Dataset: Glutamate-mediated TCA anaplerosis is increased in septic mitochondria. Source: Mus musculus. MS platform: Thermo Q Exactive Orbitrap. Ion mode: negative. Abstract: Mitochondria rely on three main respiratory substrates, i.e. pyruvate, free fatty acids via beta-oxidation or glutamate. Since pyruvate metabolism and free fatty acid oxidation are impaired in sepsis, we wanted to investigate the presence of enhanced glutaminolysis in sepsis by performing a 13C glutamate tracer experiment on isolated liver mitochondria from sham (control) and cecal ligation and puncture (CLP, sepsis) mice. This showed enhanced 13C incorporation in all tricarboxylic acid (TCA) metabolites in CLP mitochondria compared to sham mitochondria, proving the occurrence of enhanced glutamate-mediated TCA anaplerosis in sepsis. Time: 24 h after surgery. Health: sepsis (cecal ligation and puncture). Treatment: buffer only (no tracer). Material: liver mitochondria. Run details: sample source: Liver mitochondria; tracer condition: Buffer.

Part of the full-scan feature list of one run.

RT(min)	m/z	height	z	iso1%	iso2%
15.91	103.040	5.4e6	-	-	-
15.94	141.017	1.7e7	-	-	-
15.94	103.040	4.8e6	-	-	-
15.95	145.087	1.0e7	-	-	-
15.97	87.045	5.7e6	-	-	-
16.00	212.076	6.3e6	-	-	-
16.03	141.017	1.6e7	-	-	-
16.03	145.087	1.5e7	-	-	-
16.03	103.040	5.4e6	-	-	-
16.06	141.017	1.5e7	-	-	-
16.13	87.045	6.0e6	-	-	-
16.16	742.068	8.9e6	1	22	6
16.16	212.076	6.1e6	-	-	-
16.18	103.040	5.1e6	-	-	-
16.24	145.087	1.3e7	-	-	-
16.24	212.076	5.8e6	-	-	-
16.25	141.017	1.3e7	-	-	-
16.31	212.076	6.3e6	-	-	-
16.33	145.087	1.9e7	1	0	-
16.34	103.040	5.6e6	-	-	-
16.36	145.087	1.7e7	-	-	-
16.37	103.040	5.4e6	-	-	-
16.38	141.017	1.5e7	-	-	-
16.42	141.017	1.5e7	-	-	-
16.42	191.020	5.8e6	1	7	1
16.45	103.040	5.0e6	-	-	-
16.49	141.017	1.5e7	-	-	-
16.51	212.076	6.6e6	-	-	-
16.55	103.040	5.0e6	-	-	-
16.57	87.045	5.3e6	-	-	-
16.61	103.040	4.8e6	-	-	-
16.63	212.076	6.3e6	-	-	-
16.64	141.017	1.3e7	-	-	-
16.68	103.040	4.9e6	-	-	-
16.69	87.045	5.7e6	-	-	-
16.73	141.017	1.4e7	-	-	-
16.82	141.017	1.3e7	-	-	-
16.82	103.040	5.0e6	-	-	-
16.90	103.040	4.8e6	-	-	-
16.98	141.017	1.3e7	-	-	-
17.00	87.045	5.9e6	-	-	-
17.00	103.040	4.7e6	-	-	-
17.11	87.045	4.7e6	-	-	-
17.12	103.040	4.7e6	-	-	-
17.18	141.017	1.1e7	-	-	-
17.23	159.103	6.2e6	-	-	-
17.26	87.045	5.2e6	-	-	-
17.36	87.045	5.4e6	-	-	-
17.39	141.017	9.6e6	-	-	-
17.40	159.103	1.5e7	-	-	-
17.49	87.045	6.4e6	-	-	-
17.56	87.045	6.9e6	-	-	-
17.63	87.045	6.7e6	-	-	-
17.72	160.106	4.6e6	-	-	-
17.73	87.045	1.1e7	-	-	-
17.75	159.103	7.4e7	-	-	-
17.76	141.017	9.1e6	-	-	-
17.80	87.045	1.1e7	-	-	-
17.82	241.107	8.0e6	1	11	1
17.86	159.103	9.4e7	1	9	-
17.89	212.076	6.7e6	-	-	-
17.93	87.045	1.3e7	-	-	-
17.96	141.017	7.9e6	-	-	-
18.04	159.103	8.7e7	1	9	-
18.11	87.045	1.4e7	-	-	-
18.11	160.106	9.6e6	1	4	1
18.13	159.103	1.1e8	1	9	1
18.13	141.017	6.1e6	-	-	-
18.19	87.045	1.3e7	-	-	-
18.20	159.103	1.1e8	-	-	-
18.26	160.106	7.3e6	-	-	-
18.28	87.045	1.1e7	-	-	-
18.33	145.087	5.2e6	-	-	-
18.35	87.045	1.0e7	-	-	-
18.35	141.017	7.1e6	-	-	-
18.36	159.103	6.3e7	-	-	-
18.38	145.087	6.8e6	-	-	-
18.42	145.087	7.1e6	-	-	-
18.44	141.017	7.7e6	-	-	-
18.44	145.087	7.1e6	-	-	-
18.50	159.103	2.9e7	-	-	-
18.56	141.017	9.0e6	-	-	-
18.56	87.045	6.9e6	-	-	-
18.58	145.087	1.1e7	1	8	-
18.62	145.087	1.1e7	1	8	-
18.63	141.017	9.3e6	-	-	-
18.63	87.045	6.3e6	-	-	-
18.67	141.017	9.7e6	-	-	-
18.73	159.103	1.6e7	-	-	-
18.73	141.017	9.2e6	-	-	-
18.73	87.045	5.6e6	-	-	-
18.75	87.045	6.0e6	-	-	-
18.80	87.045	6.3e6	-	-	-
18.84	141.017	1.1e7	-	-	-
18.90	141.017	1.2e7	-	-	-
18.93	103.040	4.6e6	-	-	-
18.94	159.103	1.6e7	-	-	-
18.94	141.017	1.3e7	-	-	-
19.00	159.103	1.5e7	-	-	-
19.07	87.045	5.7e6	-	-	-
19.16	141.017	1.4e7	-	-	-
19.16	103.040	4.9e6	-	-	-
19.17	277.157	5.8e6	1	16	1
19.18	212.076	6.7e6	-	-	-
19.20	159.103	1.4e7	-	-	-
19.24	141.017	1.5e7	-	-	-
19.28	103.040	5.2e6	-	-	-
19.33	159.103	1.5e7	-	-	-
19.33	103.040	5.2e6	-	-	-
19.40	212.076	6.1e6	-	-	-
19.43	141.017	2.6e7	1	4	1
19.46	201.026	1.1e7	1	6	14
19.54	217.004	1.2e7	1	7	1
19.57	141.017	2.2e7	-	-	-
19.57	103.040	5.3e6	-	-	-
19.70	141.017	2.1e7	-	-	-
19.70	159.103	1.5e7	-	-	-
19.79	141.017	2.1e7	-	-	-
19.86	141.017	1.8e7	-	-	-
19.90	103.040	6.2e6	-	-	-
19.97	159.103	1.4e7	-	-	-
20.00	103.040	5.5e6	-	-	-
20.06	103.040	5.7e6	-	-	-
20.12	159.103	1.7e7	-	-	-
20.16	141.017	2.1e7	-	-	-
20.18	159.103	1.7e7	-	-	-
20.20	141.017	1.8e7	-	-	-
20.28	103.040	5.6e6	-	-	-
20.29	159.103	1.7e7	-	-	-
20.39	141.017	1.9e7	-	-	-
20.39	87.045	7.4e6	-	-	-
20.39	103.040	5.7e6	-	-	-
20.46	103.040	5.4e6	-	-	-
20.50	212.076	6.7e6	-	-	-
20.59	159.103	1.8e7	-	-	-
20.60	103.040	5.5e6	-	-	-
20.62	87.045	6.3e6	-	-	-
20.68	141.017	1.7e7	-	-	-
20.70	87.045	7.3e6	-	-	-
20.74	103.040	5.6e6	-	-	-
20.76	212.076	6.5e6	-	-	-
20.76	686.142	5.1e6	1	23	4
20.78	103.040	5.5e6	-	-	-
20.83	159.103	1.6e7	-	-	-
20.83	87.045	6.4e6	-	-	-
20.87	159.103	2.0e7	-	-	-
20.93	103.040	5.2e6	-	-	-
20.96	171.103	2.3e7	-	-	-
20.96	141.017	1.9e7	-	-	-
20.97	159.103	2.1e7	-	-	-
20.98	103.040	6.0e6	-	-	-
21.01	212.076	6.1e6	-	-	-
21.08	135.046	8.0e6	1	9	-
21.09	212.076	6.0e6	-	-	-
21.09	103.040	5.8e6	-	-	-
21.11	638.032	6.4e6	1	17	4
21.16	212.076	6.1e6	-	-	-
21.21	141.017	1.8e7	-	-	-
21.29	141.017	1.7e7	-	-	-
21.30	212.076	6.5e6	-	-	-
21.31	103.040	5.8e6	-	-	-
21.32	159.103	2.4e7	-	-	-
21.33	87.045	6.2e6	-	-	-
21.35	141.017	1.4e7	-	-	-
21.41	87.045	6.5e6	-	-	-
21.42	784.149	8.4e6	1	31	7
21.44	103.040	5.2e6	-	-	-
21.46	212.076	6.6e6	-	-	-
21.49	159.103	3.1e7	-	-	-
21.50	141.017	1.2e7	-	-	-
21.54	159.103	5.9e7	1	13	-
21.54	87.045	7.9e6	-	-	-
21.56	212.076	7.6e6	-	-	-
21.59	160.106	1.1e7	-	-	-
21.61	87.045	1.6e7	1	4	-
21.61	241.107	7.5e6	-	-	-
21.62	159.103	1.5e8	-	-	-
21.66	160.106	1.7e7	-	-	-
21.66	87.045	1.5e7	-	-	-
21.66	141.017	8.4e6	-	-	-
21.68	87.045	1.7e7	-	-	-
21.69	159.103	2.0e8	1	0	1
21.69	241.107	1.0e7	1	11	1
21.71	160.106	2.0e7	1	3	1
21.71	87.045	1.9e7	1	5	-
21.71	341.196	9.0e6	1	17	1
21.71	319.214	4.9e6	1	18	1
21.74	141.017	7.8e6	-	-	-
21.75	87.045	1.2e7	-	-	-
21.81	141.017	8.8e6	-	-	-
21.83	87.045	1.1e7	-	-	-
21.92	87.045	6.7e6	-	-	-
21.96	87.045	8.7e6	-	-	-
22.00	141.017	1.2e7	-	-	-
22.04	87.045	7.4e6	-	-	-
22.10	87.045	6.4e6	-	-	-
22.15	87.045	7.7e6	-	-	-
22.20	141.017	1.4e7	-	-	-
22.27	159.103	4.2e7	-	-	-
22.28	87.045	7.5e6	-	-	-
22.32	159.103	3.8e7	-	-	-
22.34	159.103	3.7e7	-	-	-
22.34	210.151	5.7e6	1	13	1
22.37	141.017	1.6e7	-	-	-
22.37	87.045	7.9e6	-	-	-
22.37	103.040	5.2e6	-	-	-
22.44	159.103	4.2e7	-	-	-
22.44	87.045	8.3e6	-	-	-
22.47	87.045	7.5e6	-	-	-
22.48	103.040	5.6e6	-	-	-
22.52	87.045	6.0e6	-	-	-
22.55	156.103	5.3e6	-	-	-
22.56	159.103	3.8e7	-	-	-
22.59	212.130	6.3e6	1	13	1
22.60	156.103	6.5e6	1	9	-
22.62	87.045	6.8e6	-	-	-
22.66	159.103	3.7e7	-	-	-
22.66	87.045	7.3e6	-	-	-
22.72	212.076	6.8e6	-	-	-
22.75	159.103	3.4e7	-	-	-
22.82	159.103	3.8e7	-	-	-
22.82	87.045	7.8e6	-	-	-
22.82	103.040	5.0e6	-	-	-
22.85	212.076	6.4e6	-	-	-
22.91	87.045	7.1e6	-	-	-
22.93	300.255	7.5e6	1	18	2
22.97	159.103	3.4e7	-	-	-
23.03	168.990	6.1e7	1	4	-
23.08	168.990	7.4e7	1	3	-
23.08	212.980	3.8e7	1	4	-
23.08	628.176	5.8e6	1	21	3
23.20	159.103	3.0e7	-	-	-
23.21	270.245	5.7e6	1	17	1
23.22	209.167	9.6e6	1	12	1
23.22	87.045	7.0e6	-	-	-
23.33	232.045	5.2e6	1	14	4
23.45	159.103	2.5e7	-	-	-
23.45	141.017	1.7e7	-	-	-
23.45	168.990	7.4e6	-	-	-
23.47	87.045	5.2e6	-	-	-
23.53	399.324	1.3e7	1	24	3
23.53	339.303	1.0e7	1	20	2
23.53	103.040	4.7e6	-	-	-
23.54	141.017	1.6e7	-	-	-
23.59	196.135	1.2e7	1	12	-
23.70	212.130	6.9e6	1	12	1
23.72	159.103	2.2e7	-	-	-
23.72	87.045	6.4e6	-	-	-
23.72	103.040	4.8e6	-	-	-
23.73	141.017	1.8e7	-	-	-
23.77	141.017	1.6e7	-	-	-
23.87	226.146	1.2e8	1	13	1
23.87	128.108	1.7e7	1	0	-
23.89	308.149	6.7e6	1	15	1
23.93	139.077	8.9e6	-	-	-
23.94	139.077	1.0e7	-	-	-
24.03	141.017	1.8e7	-	-	-
24.05	139.077	3.6e7	1	0	-
24.09	141.017	1.8e7	-	-	-
24.09	282.208	8.2e6	1	17	1
24.12	211.135	3.6e7	1	14	1
24.15	139.077	3.0e7	-	-	-
24.21	139.077	1.7e7	-	-	-
24.25	159.103	1.3e7	-	-	-
24.28	159.103	1.6e7	-	-	-
24.31	156.103	7.2e6	1	10	-
24.40	141.017	1.9e7	-	-	-
24.40	159.103	1.4e7	-	-	-
24.46	139.077	5.2e6	-	-	-
24.53	141.017	1.9e7	-	-	-
24.57	159.103	1.4e7	-	-	-
24.64	242.141	1.5e7	1	13	1
24.65	284.260	5.4e7	1	18	1
24.67	159.103	1.2e7	-	-	-
24.69	212.076	8.3e6	-	-	-
24.75	159.103	1.2e7	-	-	-
24.82	159.103	1.4e7	-	-	-
24.85	141.017	2.0e7	-	-	-
24.87	210.151	1.6e7	-	-	-
24.88	226.146	2.4e7	-	-	-
24.89	141.017	1.7e7	-	-	-
24.92	73.030	1.8e7	1	5	1
24.92	453.299	9.9e6	1	25	4
24.93	475.281	2.1e7	1	26	3
24.93	73.030	2.0e7	1	4	1
24.94	226.146	1.2e8	1	13	1
24.94	308.149	2.0e7	-	-	-
24.96	210.151	2.9e8	-	-	-
24.96	73.030	2.1e7	1	4	-
24.96	170.119	1.6e7	-	-	-
24.96	87.045	5.8e6	-	-	-
25.01	210.151	3.3e8	1	13	1
25.05	87.045	5.7e6	-	-	-
25.07	159.103	1.0e7	-	-	-
25.12	141.017	2.2e7	-	-	-
25.22	159.103	1.2e7	-	-	-
25.22	236.097	5.5e6	1	10	4
25.24	156.103	5.9e6	-	-	-
25.28	141.017	2.0e7	-	-	-
25.30	156.103	1.1e7	1	10	-
25.33	141.017	2.1e7	-	-	-
25.34	87.045	6.0e6	-	-	-
25.36	242.177	7.1e6	1	13	-
25.39	159.103	1.1e7	-	-	-
25.44	156.103	8.4e6	-	-	-
25.45	141.017	2.1e7	-	-	-
25.45	159.103	1.1e7	-	-	-
25.48	134.007	4.9e6	-	-	-
25.53	211.135	6.6e6	1	12	1
25.60	228.161	6.6e6	1	13	-
25.60	87.045	5.5e6	-	-	-
25.69	141.017	1.7e7	-	-	-
25.76	295.204	6.2e6	1	16	1
25.76	87.045	5.4e6	-	-	-
25.84	208.102	6.1e6	1	8	5
25.85	141.017	1.9e7	-	-	-
25.87	298.203	6.3e6	1	16	1
25.94	141.017	2.1e7	-	-	-
26.02	87.045	7.3e6	-	-	-
26.02	240.161	7.1e6	1	13	1
26.07	159.103	9.7e6	-	-	-
26.12	159.103	1.0e7	-	-	-
26.18	159.103	9.8e6	-	-	-
26.27	298.203	5.1e6	1	17	-
26.35	87.045	5.0e6	-	-	-
26.39	87.045	4.8e6	-	-	-
26.40	141.017	2.0e7	-	-	-
26.58	87.045	5.3e6	-	-	-
26.61	141.017	1.9e7	-	-	-
26.67	298.203	1.7e7	1	17	1
26.68	224.166	1.7e7	1	14	1
26.68	159.103	9.0e6	-	-	-
26.68	145.087	6.4e6	1	8	-
26.70	385.272	1.3e7	1	21	2
26.77	141.017	2.3e7	1	4	-
26.78	87.045	5.0e6	-	-	-
26.83	282.208	1.6e7	1	17	2
26.92	293.177	1.7e7	1	18	1
27.04	156.103	5.3e6	1	9	-
27.13	141.017	2.0e7	-	-	-
27.16	344.245	1.4e7	1	20	2
27.19	348.267	5.6e6	1	20	2
27.19	87.045	5.1e6	-	-	-
27.26	159.103	7.5e6	-	-	-
27.33	159.103	8.3e6	-	-	-
27.33	87.045	5.3e6	-	-	-
27.41	210.151	5.7e6	-	-	-
27.45	210.151	5.1e6	-	-	-
27.51	159.103	8.3e6	-	-	-
27.51	87.045	5.0e6	-	-	-
27.66	367.261	4.6e7	1	22	2
27.66	87.045	5.5e6	-	-	-
27.67	157.124	1.1e7	-	-	-
27.69	157.124	1.9e7	1	10	1
27.69	87.045	5.8e6	-	-	-
27.76	326.307	1.5e7	1	21	2
27.76	210.151	5.1e6	-	-	-
27.81	141.017	2.0e7	-	-	-
28.08	230.177	1.3e7	1	13	1
28.08	312.180	1.1e7	1	14	1
28.08	210.151	4.7e6	-	-	-
28.09	159.103	7.7e6	-	-	-
28.09	87.045	4.8e6	-	-	-
28.12	159.103	7.1e6	-	-	-
28.13	395.245	6.6e6	1	24	3
28.22	87.045	4.8e6	-	-	-
28.27	87.045	4.8e6	-	-	-
28.31	277.182	5.9e6	1	19	2
28.37	87.045	4.8e6	-	-	-
28.40	409.345	2.1e7	1	26	3
28.41	212.076	1.3e7	-	-	-
28.42	87.045	5.0e6	-	-	-
28.43	282.208	5.5e6	1	17	1
28.48	283.265	3.7e7	1	20	2
28.52	87.045	4.7e6	-	-	-
28.60	141.017	1.2e7	-	-	-
28.61	409.345	1.0e7	1	25	3
28.62	87.045	4.8e6	-	-	-
28.78	171.140	8.4e6	1	11	-
28.85	212.076	1.4e7	-	-	-
28.90	255.234	2.2e8	1	18	-
28.90	337.237	1.1e7	-	-	-
28.95	110.976	5.9e6	-	-	-
28.96	212.076	1.4e7	-	-	-
29.00	212.076	1.4e7	-	-	-
29.07	221.155	1.8e7	1	15	-
29.15	351.266	4.8e6	1	23	2
29.18	305.250	1.1e7	1	23	2
29.27	212.076	1.5e7	-	-	-
29.29	233.155	8.0e6	1	17	1
29.32	110.976	5.3e6	-	-	-
29.38	265.149	4.0e8	1	13	4
29.41	297.154	6.3e6	-	-	-
29.43	87.045	5.0e6	-	-	-
29.45	141.017	1.2e7	-	-	-
29.49	212.076	1.5e7	-	-	-
29.51	141.017	1.1e7	-	-	-
29.55	297.154	7.6e7	1	17	1
29.58	415.331	6.3e6	1	23	3
29.67	283.265	9.1e6	-	-	-
